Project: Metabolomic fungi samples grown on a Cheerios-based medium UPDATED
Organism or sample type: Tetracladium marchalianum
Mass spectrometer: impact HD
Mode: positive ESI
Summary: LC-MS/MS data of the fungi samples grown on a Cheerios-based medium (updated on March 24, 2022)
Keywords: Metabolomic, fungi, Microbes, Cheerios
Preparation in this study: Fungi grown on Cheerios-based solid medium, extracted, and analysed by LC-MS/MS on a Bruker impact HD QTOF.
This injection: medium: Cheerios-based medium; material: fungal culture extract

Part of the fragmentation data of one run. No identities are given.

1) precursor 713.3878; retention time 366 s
mz|Height
115.0386|12
137.0558|7
209.1902|9
235.1690|8
263.1624|10
265.1797|33
291.1590|12
293.1753|40
295.1916|8
297.2055|9
341.2142|8
367.1719|11
369.1877|100
370.1937|12

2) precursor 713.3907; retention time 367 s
mz|Height
181.0865|8
235.1680|11
263.1652|13
265.1798|33
273.1486|7
291.1583|19
293.1748|29
295.1918|12
297.2057|9
313.1624|8
341.2121|7
367.1749|12
369.1892|100
370.1952|12

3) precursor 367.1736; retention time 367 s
mz|Height
121.0617|56
123.0428|65
123.0806|84
137.0587|59
179.0670|66
181.0856|49
209.0780|100
209.1915|54
223.0965|62
237.1078|70
279.1201|52
293.1441|63
351.1797|53
367.1779|62

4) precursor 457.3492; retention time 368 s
mz|Height
99.0425|7
121.0621|6
123.0400|11
123.0798|8
137.0585|10
137.0951|6
181.0836|7
193.0836|11
197.0777|10
209.0780|8
223.0967|6
251.1235|10
255.1210|10
457.3495|100

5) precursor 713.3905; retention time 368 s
mz|Height
115.0379|9
217.1570|8
245.1533|8
255.1951|10
263.1634|15
265.1786|28
291.1595|15
293.1749|35
295.1902|14
297.2083|8
351.1767|8
367.1739|15
369.1885|100
370.1921|18

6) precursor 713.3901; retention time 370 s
mz|Height
115.0388|8
209.1898|7
255.1972|9
263.1635|11
265.1784|21
291.1576|17
293.1760|31
294.1793|8
295.1920|9
297.2026|9
341.2100|7
367.1728|15
369.1882|100
370.1911|22

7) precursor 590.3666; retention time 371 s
mz|Height
123.0409|35
137.0583|14
181.0825|16
197.0768|14
209.0798|16
235.1284|14
237.1099|13
255.1199|19
262.1469|18
280.1560|15
329.1583|14
530.3408|29
588.3409|23
590.3677|100

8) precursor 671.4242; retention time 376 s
mz|Height
123.0409|5
137.0574|7
181.0843|6
197.0788|5
209.0758|5
223.0945|5
237.1110|5
253.1045|5
329.1588|6
360.2146|60
361.2172|16
407.2400|56
408.2444|12
671.4237|100

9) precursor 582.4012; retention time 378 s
mz|Height
169.0493|21
202.1232|17
204.1380|24
230.1173|75
231.1221|13
232.1334|100
233.1365|13
248.1291|17
258.1128|16
276.1235|74
277.1255|11
294.1344|26
304.1182|36
322.1293|52

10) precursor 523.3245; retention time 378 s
mz|Height
123.0417|2
137.0599|2
179.0700|4
181.0835|3
193.0815|2
225.0758|5
237.1111|3
264.1243|3
465.2455|13
466.2469|3
467.2630|5
521.3107|100
523.3231|75

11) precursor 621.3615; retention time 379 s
mz|Height
123.0419|25
123.0791|19
137.0575|19
181.0836|33
255.1221|19
393.9706|31
475.9958|27
477.9893|32
540.0072|100
541.0103|21
558.0118|42
618.3613|22
619.4410|50
621.3635|53

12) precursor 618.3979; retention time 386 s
mz|Height
137.0576|7
181.0819|7
195.0980|8
197.0799|11
329.1591|7
369.1767|7
475.9967|8
477.9883|9
540.0034|22
558.0115|9
560.3199|7
615.4565|11
616.3856|59
618.3973|100

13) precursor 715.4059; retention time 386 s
mz|Height
115.0383|13
209.1898|28
237.1853|9
255.1952|16
265.1797|86
266.1831|15
283.1902|13
293.1744|100
294.1787|17
297.2059|36
311.1845|12
325.2007|9
341.2131|18
369.1901|17

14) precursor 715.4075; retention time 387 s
mz|Height
115.0388|15
209.1901|23
237.1846|9
255.1937|12
265.1796|85
266.1825|14
283.1909|10
293.1746|100
294.1772|18
297.2065|32
311.1858|11
325.2002|9
341.2129|14
369.1915|18

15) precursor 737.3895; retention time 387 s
mz|Height
183.0260|24
293.2085|17
337.0324|5
337.1982|19
351.1778|100
352.1834|18
365.1913|12
369.1898|5
376.1754|5
377.1735|20
383.2059|8
391.1874|7
409.1979|14
537.2126|19

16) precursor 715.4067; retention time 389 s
mz|Height
115.0383|15
209.1891|20
237.1846|9
255.1958|18
265.1800|84
266.1827|13
283.1915|12
293.1746|100
294.1783|19
297.2064|31
311.1852|11
325.2003|10
341.2125|18
369.1900|19

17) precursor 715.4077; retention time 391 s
mz|Height
115.0383|14
209.1898|19
237.1852|8
247.1690|7
255.1956|14
265.1799|80
266.1835|16
283.1916|10
293.1754|100
294.1789|17
297.2072|32
311.1860|11
341.2127|18
369.1930|11

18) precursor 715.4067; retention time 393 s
mz|Height
115.0384|13
209.1897|23
237.1844|14
247.1687|8
255.1958|19
265.1794|93
266.1842|16
283.1888|9
293.1740|100
294.1784|19
297.2058|35
311.1852|15
341.2136|23
369.1919|18

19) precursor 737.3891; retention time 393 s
mz|Height
183.0260|25
293.2088|19
337.1978|19
351.1777|100
352.1818|21
353.1851|4
365.1944|11
369.1880|5
376.1776|4
377.1758|16
383.2017|5
391.1914|7
409.2018|17
537.2108|23

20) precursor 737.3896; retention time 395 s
mz|Height
183.0253|27
279.1927|6
293.2093|22
323.1837|5
337.1974|19
351.1777|100
352.1812|20
365.1935|15
377.1749|19
391.1895|9
409.2016|16
463.3029|7
536.2144|7
537.2114|17

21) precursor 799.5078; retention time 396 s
mz|Height
181.0826|3
184.0735|8
219.1240|3
279.1565|9
360.2143|3
369.1887|10
370.1922|3
407.2395|37
408.2444|9
488.2966|26
489.3018|7
663.4102|13
664.4097|5
799.5071|100

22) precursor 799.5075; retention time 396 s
mz|Height
123.0407|3
137.0569|3
151.0723|4
184.0727|9
219.1235|3
279.1569|5
369.1889|8
407.2399|44
408.2415|12
488.2977|36
489.3007|11
663.4096|11
664.4161|4
799.5079|100

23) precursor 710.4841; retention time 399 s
mz|Height
284.1283|77
286.1432|40
302.1383|67
312.1222|27
314.1389|21
330.1335|100
332.1494|20
348.1446|63
358.1299|22
376.1383|88
377.1424|19
386.1953|41
394.1498|29
404.2088|29

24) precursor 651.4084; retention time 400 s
mz|Height
205.0849|2
223.0964|8
224.0995|1
279.1565|3
521.2715|2
537.2659|1
589.3759|1
593.3306|4
594.3322|1
595.3456|7
596.3491|2
648.4389|2
649.3931|41
651.4084|100

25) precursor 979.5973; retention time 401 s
mz|Height
123.0412|1
195.0989|1
221.1147|1
261.2204|1
537.3058|1
646.4323|1
651.4142|2
652.4063|1
699.3581|5
700.3558|2
817.5525|1
976.5947|3
977.5970|3
979.5964|100

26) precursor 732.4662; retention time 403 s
mz|Height
123.0425|13
137.0543|8
179.0691|9
195.0993|10
197.0788|8
237.1110|9
277.1046|10
279.1208|24
341.1599|13
387.1963|9
477.3193|100
478.3237|18
730.4525|18
732.4675|69

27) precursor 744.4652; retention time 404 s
mz|Height
123.0415|1
137.0563|2
181.0816|1
197.0764|1
253.1071|1
385.1818|2
477.3176|2
663.4932|1
685.4708|3
688.4041|5
689.4067|2
690.4227|5
691.4240|2
744.4653|100

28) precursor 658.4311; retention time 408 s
mz|Height
228.1378|7
246.1488|9
256.1324|7
274.1447|12
279.1569|5
289.1435|8
292.1549|21
310.1649|6
317.1394|6
486.2823|8
546.3029|8
598.4086|21
599.4155|9
658.4289|100

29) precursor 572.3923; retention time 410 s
mz|Height
123.0413|8
181.0834|6
202.1225|14
220.1331|6
230.1191|6
248.1270|21
266.1386|16
400.2478|14
460.2662|25
461.2732|7
461.2950|7
512.3697|18
513.3729|8
572.3937|100

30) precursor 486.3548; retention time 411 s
mz|Height
123.0412|18
137.0572|7
181.0833|12
197.0781|8
209.0791|19
223.0925|17
237.1089|11
255.1201|8
262.1038|8
295.1511|7
353.1957|9
374.2293|45
375.2314|12
486.3548|100
